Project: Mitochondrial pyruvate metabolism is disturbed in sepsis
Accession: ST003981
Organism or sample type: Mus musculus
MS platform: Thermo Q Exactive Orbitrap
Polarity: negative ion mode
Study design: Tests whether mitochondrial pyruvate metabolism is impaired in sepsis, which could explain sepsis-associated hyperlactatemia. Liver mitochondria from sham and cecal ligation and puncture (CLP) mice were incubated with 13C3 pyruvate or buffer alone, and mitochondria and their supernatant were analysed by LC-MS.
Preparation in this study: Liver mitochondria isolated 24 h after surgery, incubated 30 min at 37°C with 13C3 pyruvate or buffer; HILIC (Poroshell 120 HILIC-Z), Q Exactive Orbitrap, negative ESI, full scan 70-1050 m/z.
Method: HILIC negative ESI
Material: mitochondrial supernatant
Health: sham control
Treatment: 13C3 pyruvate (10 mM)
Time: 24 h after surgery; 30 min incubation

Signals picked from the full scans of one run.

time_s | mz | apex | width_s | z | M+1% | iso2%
587 | 185.043 | 5.3e6 | 65 | - | - | -
587 | 160.893 | 1.0e6 | 76 | - | - | -
587 | 169.017 | 8.7e5 | 67 | - | - | -
587 | 349.196 | 3.2e5 | 42 | - | - | -
587 | 213.038 | 1.4e6 | 58 | - | - | -
587 | 251.014 | 7.0e5 | 50 | - | - | -
587 | 154.947 | 4.4e5 | 58 | - | - | -
587 | 186.150 | 3.4e5 | 67 | - | - | -
589 | 131.035 | 2.8e6 | 84 | - | - | -
589 | 136.040 | 9.6e5 | 523 | - | - | -
589 | 130.051 | 6.5e5 | 81 | - | - | -
589 | 144.967 | 5.6e5 | 45 | - | - | -
589 | 149.024 | 3.7e5 | 121 | - | - | -
589 | 234.871 | 5.6e5 | 66 | - | - | -
589 | 186.046 | 3.9e5 | 65 | - | - | -
591 | 172.958 | 2.1e6 | 64 | - | - | -
591 | 232.978 | 4.1e5 | 58 | - | - | -
591 | 230.175 | 4.4e5 | 47 | - | - | -
592 | 169.012 | 5.3e6 | 54 | 1 | 6 | -
592 | 122.025 | 5.2e6 | 180 | - | - | -
592 | 162.893 | 1.5e6 | 77 | - | - | -
592 | 197.006 | 1.5e6 | 39 | - | - | -
592 | 171.030 | 1.2e6 | 69 | - | - | -
592 | 204.903 | 7.8e5 | 69 | - | - | -
592 | 100.040 | 5.7e5 | 73 | - | - | -
592 | 201.904 | 4.8e5 | 70 | - | - | -
594 | 198.905 | 4.5e5 | 69 | - | - | -
594 | 109.029 | 3.6e5 | 76 | - | - | -
594 | 182.996 | 4.3e5 | 55 | - | - | -
594 | 132.942 | 3.3e5 | 60 | - | - | -
595 | 105.038 | 3.6e5 | 12 | - | - | -
595 | 390.230 | 3.3e5 | 31 | - | - | -
598 | 141.019 | 4.3e5 | 5 | - | - | -
598 | 164.002 | 5.3e5 | 13 | - | - | -
599 | 282.019 | 3.8e5 | 10 | - | - | -
600 | 99.009 | 1.8e6 | 97 | - | - | -
600 | 254.024 | 1.1e6 | 12 | - | - | -
600 | 216.047 | 2.4e6 | 11 | - | - | -
600 | 123.028 | 3.8e5 | 88 | - | - | -
601 | 200.016 | 6.8e6 | 11 | - | - | -
